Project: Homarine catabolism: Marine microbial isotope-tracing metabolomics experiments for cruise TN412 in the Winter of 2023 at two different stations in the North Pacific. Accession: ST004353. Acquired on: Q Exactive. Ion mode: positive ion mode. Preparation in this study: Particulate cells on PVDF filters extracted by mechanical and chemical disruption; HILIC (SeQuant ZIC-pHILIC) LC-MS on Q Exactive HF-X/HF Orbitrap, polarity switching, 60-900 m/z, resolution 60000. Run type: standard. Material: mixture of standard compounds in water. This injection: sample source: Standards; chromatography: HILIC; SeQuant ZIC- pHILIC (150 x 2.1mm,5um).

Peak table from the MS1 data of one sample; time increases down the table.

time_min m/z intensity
11.46 111.056 8.6e4
11.46 200.041 8.6e4
11.46 122.007 8.4e4
11.46 64.017 5.1e4
11.46 115.123 4.5e4
11.46 112.174 4.1e4
11.46 354.099 3.8e4
11.46 156.991 3.5e4
11.46 203.956 3.1e4
11.46 375.938 3.0e4
11.46 208.935 2.8e4
11.46 135.015 2.7e4
11.48 332.147 5.9e4
11.48 298.097 3.5e4
11.49 114.128 3.8e4
11.51 216.096 5.0e4
11.51 129.077 4.7e4
11.51 216.022 4.6e4
11.51 112.062 3.9e4
11.51 101.060 2.8e4
11.52 87.064 1.2e5
11.52 154.048 8.7e4
11.52 382.046 7.3e4
11.52 134.019 6.0e4
11.54 217.089 1.0e5
11.54 340.035 9.4e4
11.54 111.069 4.8e4
11.54 199.169 4.5e4
11.55 227.053 1.7e5
11.55 157.074 1.6e5
11.55 440.111 1.5e5
11.55 176.030 1.4e5
11.55 187.060 9.3e4
11.55 133.063 6.9e4
11.55 445.165 5.6e4
11.55 277.084 4.6e4
11.55 97.040 3.7e4
11.57 85.029 6.3e4
11.57 205.071 5.7e4
11.57 102.128 5.2e4
11.58 491.180 1.8e5
11.58 302.074 1.3e5
11.58 132.471 7.2e4
11.58 321.106 6.1e4
11.58 221.079 5.7e4
11.58 115.051 4.7e4
11.60 537.195 1.6e5
11.60 521.149 1.5e5
11.60 113.110 1.3e5
11.60 343.153 9.4e4
11.60 112.087 8.9e4
11.60 111.068 5.1e4
11.60 158.154 4.1e4
11.60 97.017 3.3e4
11.61 221.019 1.4e5
11.61 484.155 6.5e4
11.63 470.140 1.1e5
11.63 131.997 9.0e4
11.63 222.097 7.9e4
11.63 130.159 7.9e4
11.63 270.148 7.8e4
11.63 523.205 7.6e4
11.63 216.095 5.9e4
11.63 362.083 5.5e4
11.63 77.039 5.3e4
11.64 125.000 9.9e4
11.64 131.684 8.6e4
11.64 328.081 8.0e4
11.64 118.123 6.5e4
11.64 547.156 6.3e4
11.64 195.088 5.4e4
11.64 439.155 5.4e4
11.64 227.153 4.5e4
11.66 328.091 1.8e5
11.66 601.244 1.2e5
11.66 98.985 8.6e4
11.66 461.138 8.1e4
11.66 215.102 7.7e4
11.66 60.058 6.8e4
11.66 469.198 6.6e4
11.66 368.111 6.6e4
11.66 367.165 6.2e4
11.67 258.038 1.8e5
11.67 91.055 1.5e5
11.67 431.169 9.6e4
11.67 579.262 9.1e4
11.67 531.191 8.5e4
11.67 591.201 8.2e4
11.67 105.111 5.3e4
11.67 183.161 4.8e4
11.67 297.070 4.6e4
11.69 453.152 1.8e5
11.69 501.223 7.4e4
11.69 299.055 7.2e4
11.69 149.060 4.2e4
11.70 623.226 8.7e4
11.70 305.059 5.8e4
11.70 60.058 5.0e4
11.70 257.267 3.7e4
11.72 161.092 7.5e4
